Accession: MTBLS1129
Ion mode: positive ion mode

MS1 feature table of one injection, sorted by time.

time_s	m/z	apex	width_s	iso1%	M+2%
213	177.953	5.8e3	33	-	-
213	712.050	1.1e4	2	122	-
213	552.295	3.5e3	2	-	-
213	140.142	3.5e3	2	-	-
214	689.876	4.0e3	3	54	-
214	199.187	5.1e3	111	-	-
215	282.903	3.7e3	8	-	-
215	177.949	5.5e3	3	-	-
215	715.060	1.8e4	2	114	-
215	272.933	8.9e3	5	-	-
215	546.289	4.6e3	2	-	-
215	546.036	3.7e3	2	78	-
215	728.038	3.7e3	2	-	-
216	695.882	1.3e4	2	73	-
216	476.909	8.2e3	2	74	-
216	714.854	5.9e3	2	-	-
216	236.168	5.3e3	6	-	-
216	707.370	4.7e3	2	54	-
216	273.951	4.7e3	3	-	-
216	464.192	1.5e4	2	26	-
217	234.081	1.6e4	3	-	-
217	149.058	1.4e4	3	13	-
217	199.129	7.6e3	1	-	-
217	233.202	7.0e3	2	-	-
217	217.104	5.9e3	3	-	-
217	646.319	4.9e3	3	36	-
217	295.047	4.3e3	3	-	-
218	312.152	4.9e3	3	-	-
218	646.575	9.5e3	2	50	-
218	646.827	7.6e3	3	-	-
218	273.955	4.6e3	2	-	-
218	736.397	8.8e3	2	51	-
218	736.650	7.3e3	2	-	-
218	786.421	4.7e3	2	117	-
219	272.933	9.0e3	3	-	-
219	736.151	4.6e3	3	64	-
219	456.187	5.3e3	2	49	-
219	257.975	4.8e3	7	-	-
219	234.206	4.6e3	3	-	-
219	781.823	3.4e3	3	79	-
